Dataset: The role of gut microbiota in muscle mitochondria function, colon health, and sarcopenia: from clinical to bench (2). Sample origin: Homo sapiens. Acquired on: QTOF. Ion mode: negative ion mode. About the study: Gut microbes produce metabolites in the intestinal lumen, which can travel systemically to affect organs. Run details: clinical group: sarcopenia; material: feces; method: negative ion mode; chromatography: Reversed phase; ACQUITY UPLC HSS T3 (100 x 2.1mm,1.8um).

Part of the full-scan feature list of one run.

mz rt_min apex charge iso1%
272.064 0.78 6.6e2 - -
330.879 0.78 6.5e2 - -
173.104 0.78 5.4e2 - -
291.093 0.78 4.1e2 - -
351.197 0.78 3.6e2 - -
345.250 0.79 1.3e3 - -
214.068 0.79 9.9e2 - -
200.034 0.79 6.5e2 - -
223.138 0.80 7.5e2 - -
198.075 0.80 6.7e2 - -
256.061 0.80 4.0e2 - -
215.054 0.80 3.9e2 - -
257.124 0.80 5.4e2 - -
86.062 0.80 5.2e2 - -
149.101 0.80 4.8e2 - -
71.015 0.81 1.7e3 - -
100.041 0.81 1.2e3 - -
312.129 0.81 1.1e3 - -
319.114 0.81 9.1e2 - -
220.082 0.81 7.1e2 - -
73.030 0.81 6.2e2 - -
146.083 0.81 5.8e2 - -
299.135 0.81 5.6e2 - -
142.051 0.81 5.5e2 - -
171.077 0.81 5.0e2 - -
83.014 0.81 4.7e2 - -
304.106 0.81 4.6e2 - -
223.082 0.81 3.3e2 - -
341.108 0.82 1.7e3 - -
827.264 0.82 1.7e3 1 33
251.077 0.82 1.4e3 - -
288.119 0.82 1.3e3 - -
173.093 0.82 1.2e3 - -
165.023 0.82 1.1e3 - -
237.061 0.82 1.0e3 - -
158.046 0.82 8.2e2 - -
423.161 0.82 8.1e2 - -
334.075 0.82 7.9e2 - -
144.066 0.82 7.4e2 - -
164.986 0.82 7.2e2 - -
223.108 0.82 7.0e2 - -
169.062 0.82 6.6e2 - -
168.033 0.82 6.5e2 - -
274.103 0.82 6.2e2 - -
189.088 0.82 6.0e2 - -
280.104 0.82 5.8e2 - -
343.124 0.82 5.4e2 - -
989.317 0.82 5.2e2 - -
443.140 0.82 4.6e2 - -
305.135 0.82 4.5e2 - -
94.031 0.82 4.4e2 - -
333.139 0.82 4.2e2 - -
84.046 0.82 4.1e2 - -
401.129 0.82 3.7e2 - -
156.067 0.82 3.6e2 - -
296.134 0.82 3.6e2 - -
311.098 0.82 3.5e2 - -
382.135 0.82 2.4e2 - -
545.171 0.83 1.1e3 - -
284.125 0.83 1.0e3 - -
99.009 0.83 9.2e2 - -
217.084 0.83 9.0e2 - -
502.225 0.83 8.9e2 - -
763.189 0.83 8.7e2 - -
463.156 0.83 8.6e2 - -
143.035 0.83 8.0e2 - -
601.136 0.83 7.2e2 - -
526.177 0.83 6.6e2 - -
321.082 0.83 6.4e2 - -
209.066 0.83 5.8e2 - -
707.222 0.83 5.5e2 - -
501.192 0.83 5.3e2 - -
185.093 0.83 5.0e2 - -
215.104 0.83 4.8e2 - -
93.046 0.83 4.7e2 - -
788.291 0.83 4.6e2 - -
187.071 0.83 4.6e2 - -
117.057 0.83 4.5e2 - -
122.025 0.83 4.5e2 - -
373.135 0.83 4.2e2 - -
541.136 0.83 3.8e2 - -
276.107 0.83 3.6e2 - -
172.062 0.84 1.5e3 - -
95.935 0.84 1.4e3 - -
85.030 0.84 1.4e3 - -
165.041 0.84 1.4e3 - -
105.019 0.84 1.3e3 - -
419.130 0.84 1.2e3 - -
175.026 0.84 1.2e3 - -
216.089 0.84 1.2e3 - -
245.114 0.84 1.1e3 - -
647.202 0.84 1.1e3 - -
231.098 0.84 1.1e3 - -
131.035 0.84 1.0e3 - -
260.078 0.84 8.7e2 - -
201.124 0.84 8.5e2 - -
256.059 0.84 7.9e2 - -
615.225 0.84 7.5e2 - -
249.061 0.84 7.2e2 - -
377.084 0.84 7.2e2 - -
539.137 0.84 7.1e2 - -
701.189 0.84 6.9e2 - -
809.254 0.84 6.8e2 - -
440.175 0.84 6.8e2 - -
256.093 0.84 6.1e2 - -
318.130 0.84 6.1e2 - -
325.113 0.84 5.9e2 - -
145.015 0.84 5.8e2 - -
925.241 0.84 5.3e2 - -
399.150 0.84 4.9e2 - -
473.149 0.84 4.5e2 - -
355.087 0.84 4.5e2 - -
87.045 0.84 4.5e2 - -
487.164 0.84 4.4e2 - -
517.175 0.84 4.2e2 - -
316.115 0.84 4.1e2 - -
515.162 0.84 4.0e2 - -
57.035 0.84 3.7e2 - -
703.187 0.84 3.6e2 - -
559.197 0.84 3.4e2 - -
501.144 0.84 3.4e2 - -
488.162 0.84 3.2e2 - -
459.169 0.84 3.0e2 - -
439.107 0.84 2.4e2 - -
421.074 0.85 1.7e3 - -
485.150 0.85 1.5e3 1 33
281.087 0.85 1.5e3 - -
205.035 0.85 1.4e3 - -
339.093 0.85 1.4e3 - -
287.077 0.85 1.3e3 1 27
290.088 0.85 1.2e3 - -
333.095 0.85 1.1e3 - -
176.057 0.85 1.0e3 - -
435.090 0.85 9.8e2 - -
292.103 0.85 9.5e2 - -
117.020 0.85 8.9e2 - -
583.126 0.85 8.9e2 - -
193.035 0.85 7.7e2 - -
745.177 0.85 7.6e2 - -
456.172 0.85 7.3e2 - -
683.179 0.85 7.2e2 - -
275.085 0.85 6.9e2 - -
207.050 0.85 6.7e2 - -
214.081 0.85 6.3e2 - -
219.051 0.85 6.2e2 - -
177.076 0.85 6.0e2 - -
399.113 0.85 5.9e2 - -
244.091 0.85 5.9e2 - -
115.041 0.85 5.7e2 - -
197.019 0.85 5.5e2 - -
187.036 0.85 5.4e2 - -
155.003 0.85 5.4e2 - -
97.030 0.85 5.3e2 - -
347.107 0.85 5.3e2 - -
287.051 0.85 5.2e2 - -
262.092 0.85 5.1e2 - -
215.058 0.85 4.7e2 - -
275.125 0.85 4.7e2 - -
629.191 0.85 4.4e2 - -
349.124 0.85 4.2e2 - -
127.040 0.85 4.2e2 - -
277.054 0.85 4.2e2 - -
307.065 0.85 3.9e2 - -
597.142 0.85 3.8e2 - -
215.032 0.85 3.7e2 - -
499.168 0.85 3.7e2 - -
228.098 0.85 3.5e2 - -
615.156 0.85 3.4e2 - -
414.160 0.85 3.3e2 - -
863.242 0.85 3.3e2 - -
129.020 0.85 1.7e3 - -
80.965 0.85 1.6e3 - -
521.126 0.85 1.5e3 - -
227.023 0.85 1.1e3 - -
243.018 0.85 1.1e3 - -
291.072 0.85 1.0e3 - -
159.030 0.85 1.0e3 - -
217.035 0.85 8.7e2 - -
94.981 0.85 8.4e2 - -
190.072 0.85 7.5e2 - -
293.088 0.85 7.4e2 - -
218.067 0.85 6.8e2 - -
103.040 0.85 6.6e2 - -
216.052 0.85 6.5e2 - -
263.076 0.85 6.2e2 - -
503.117 0.85 5.9e2 - -
222.992 0.85 5.6e2 - -
137.025 0.85 5.6e2 - -
301.104 0.85 5.5e2 - -
243.062 0.85 5.4e2 - -
99.046 0.85 5.4e2 - -
341.064 0.85 5.3e2 - -
337.076 0.85 5.3e2 - -
125.025 0.85 5.2e2 - -
467.139 0.85 5.2e2 - -
200.056 0.85 5.0e2 - -
523.126 0.85 4.7e2 - -
435.126 0.85 4.2e2 - -
227.066 0.85 4.2e2 - -
439.077 0.85 4.1e2 - -
390.114 0.85 3.6e2 - -
98.026 0.85 3.5e2 - -
144.032 0.85 3.5e2 - -
329.064 0.85 3.4e2 - -
379.083 0.85 3.0e2 - -
109.030 0.85 2.9e2 - -
160.062 0.86 1.3e3 - -
194.997 0.86 1.2e3 - -
548.145 0.86 8.2e2 - -
173.046 0.86 7.1e2 - -
368.083 0.86 5.2e2 - -
330.046 0.86 4.7e2 - -
845.230 0.86 3.7e2 - -
358.096 0.86 3.2e2 - -
300.040 0.86 2.9e2 - -
248.023 0.87 1.1e3 - -
247.040 0.87 9.9e2 - -
437.091 0.87 8.0e2 - -
404.104 0.87 6.1e2 - -
203.998 0.87 4.9e2 - -
180.067 0.88 1.0e3 - -
209.012 0.88 4.1e2 - -
566.159 0.88 3.9e2 - -
454.166 0.88 3.6e2 - -
111.020 0.89 1.6e3 - -
178.959 0.89 8.3e2 - -
219.978 0.89 8.1e2 - -
192.958 0.89 6.2e2 - -
173.013 0.89 5.4e2 - -
333.999 0.89 4.4e2 - -
151.026 0.90 1.7e3 - -
155.046 0.90 4.5e2 - -
282.029 0.90 4.1e2 - -
186.077 0.90 3.8e2 - -
267.073 0.90 2.9e2 - -
169.018 0.91 9.6e2 - -
206.998 0.92 5.2e2 - -
348.225 0.92 5.1e2 - -
255.232 0.92 3.5e2 - -
254.958 0.92 3.0e2 - -
146.966 0.93 1.6e3 - -
78.035 0.94 1.7e3 - -
285.910 0.94 3.6e2 - -
143.865 0.94 3.4e2 - -
194.930 0.95 5.4e2 - -
141.868 0.95 4.4e2 - -
116.929 0.95 2.7e2 - -
227.114 0.95 1.2e3 - -
269.922 0.95 3.0e2 - -
184.072 0.97 4.9e2 - -
165.913 0.97 2.9e2 - -
130.088 0.99 1.3e3 - -
115.040 0.99 3.0e2 - -
121.041 1.00 1.2e3 - -
291.988 1.00 9.1e2 - -
245.114 1.00 4.4e2 - -
129.936 1.00 3.3e2 - -
179.014 1.00 1.2e3 - -
221.025 1.00 1.1e3 - -
80.039 1.00 1.0e3 - -
141.017 1.00 7.6e2 - -
244.166 1.00 3.8e2 - -
281.248 1.00 3.3e2 - -
207.967 1.00 3.1e2 - -
100.040 1.00 2.8e2 - -
224.029 1.01 5.8e2 - -
145.967 1.01 3.5e2 - -
253.113 1.02 5.7e2 - -
181.072 1.02 4.5e2 - -
173.013 1.02 3.5e2 - -
159.066 1.02 3.0e2 - -
130.943 1.03 7.3e2 - -
255.232 1.03 4.6e2 - -
407.222 1.04 1.3e3 - -
590.195 1.04 1.2e3 - -
362.069 1.04 1.1e3 - -
527.200 1.04 7.6e2 - -
251.097 1.04 7.0e2 - -
364.066 1.04 5.4e2 - -
436.049 1.04 4.2e2 - -
440.085 1.05 6.8e2 - -
124.984 1.05 6.1e2 - -
184.072 1.05 5.5e2 - -
424.059 1.05 3.5e2 - -
514.891 1.05 2.9e2 - -
393.893 1.05 3.6e2 - -
194.934 1.06 3.9e2 - -
203.104 1.08 1.0e3 - -
258.182 1.08 9.2e2 - -
93.046 1.08 7.2e2 - -
137.035 1.08 6.1e2 - -
116.929 1.08 3.9e2 - -
192.958 1.08 3.1e2 - -
165.913 1.09 3.7e2 - -
378.917 1.09 3.3e2 - -
141.868 1.10 1.0e3 - -
143.865 1.10 8.0e2 - -
230.114 1.10 6.9e2 - -
267.146 1.10 5.7e2 - -
125.874 1.10 4.4e2 - -
1036.993 1.10 2.5e2 - -
187.108 1.10 1.4e3 - -
521.126 1.11 1.1e3 - -
683.178 1.11 8.7e2 - -
244.129 1.11 8.5e2 - -
863.241 1.11 7.0e2 - -
701.189 1.11 6.9e2 - -
173.094 1.11 5.7e2 - -
845.231 1.11 5.7e2 - -
129.020 1.11 4.8e2 - -
983.990 1.11 2.9e2 - -
217.119 1.12 1.7e3 - -
368.083 1.12 1.6e3 - -
530.135 1.12 1.4e3 - -
710.197 1.12 1.2e3 - -
204.087 1.12 1.1e3 - -
148.044 1.12 1.0e3 - -
258.145 1.12 8.6e2 - -
189.041 1.12 8.3e2 - -
228.099 1.12 7.6e2 - -
160.062 1.12 7.4e2 - -
164.035 1.12 7.3e2 - -
583.120 1.12 7.0e2 - -
370.098 1.12 7.0e2 - -
462.145 1.12 6.9e2 - -
745.171 1.12 6.9e2 - -
82.954 1.12 6.7e2 - -
925.235 1.12 6.5e2 - -
728.207 1.12 6.2e2 - -
201.124 1.12 6.0e2 - -
147.030 1.12 5.8e2 - -
615.225 1.12 5.7e2 - -
665.212 1.12 5.6e2 - -
435.126 1.12 5.2e2 - -
763.182 1.12 5.0e2 - -
665.169 1.12 4.8e2 - -
454.191 1.12 4.5e2 - -
227.066 1.12 4.4e2 - -
523.125 1.12 4.4e2 - -
692.186 1.12 4.2e2 - -
565.112 1.12 4.2e2 - -
907.225 1.12 3.9e2 - -
872.251 1.12 3.9e2 - -
275.086 1.12 3.6e2 - -
505.115 1.12 3.5e2 - -
1025.293 1.12 3.2e2 - -
685.178 1.12 3.0e2 - -
134.047 1.13 1.2e3 - -
92.026 1.13 9.8e2 - -
231.135 1.13 9.0e2 - -
144.066 1.13 8.9e2 - -
101.025 1.13 8.0e2 - -
647.201 1.13 7.7e2 - -
503.116 1.13 7.4e2 - -
485.150 1.13 6.1e2 - -
304.151 1.13 5.7e2 - -
316.151 1.13 5.3e2 - -
809.254 1.13 5.1e2 - -
467.140 1.13 4.9e2 - -
302.135 1.13 4.9e2 - -
341.064 1.13 4.9e2 - -
305.092 1.13 4.7e2 - -
456.172 1.13 4.5e2 - -
416.105 1.13 4.5e2 - -
387.096 1.13 4.3e2 - -
373.171 1.13 4.3e2 - -
350.119 1.13 3.7e2 - -
238.072 1.13 3.7e2 - -
108.020 1.14 1.2e3 - -
142.051 1.14 2.8e2 - -
243.062 1.14 1.4e3 - -
306.057 1.14 1.1e3 - -
176.029 1.14 1.0e3 - -
168.066 1.14 9.2e2 - -
160.044 1.14 8.5e2 - -
279.038 1.14 7.4e2 - -
247.039 1.14 6.2e2 - -
200.056 1.14 3.8e2 - -
376.145 1.15 7.2e2 - -
169.018 1.15 6.2e2 - -
349.125 1.15 3.3e2 - -
454.167 1.16 9.8e2 - -
206.996 1.16 5.2e2 - -
245.114 1.17 1.5e3 - -
173.046 1.17 5.7e2 - -
178.037 1.17 4.5e2 - -
291.071 1.18 9.9e2 - -
130.943 1.18 4.9e2 - -
80.965 1.18 4.7e2 - -
174.077 1.19 4.9e2 - -
225.930 1.19 2.6e2 - -
113.025 1.19 1.3e3 - -
177.030 1.20 4.1e2 - -
263.914 1.20 3.1e2 - -
294.975 1.21 3.3e2 - -
236.078 1.22 3.0e2 - -
241.083 1.23 1.3e3 - -
222.991 1.24 5.5e2 - -
369.139 1.24 3.7e2 - -
285.880 1.24 9.1e2 - -
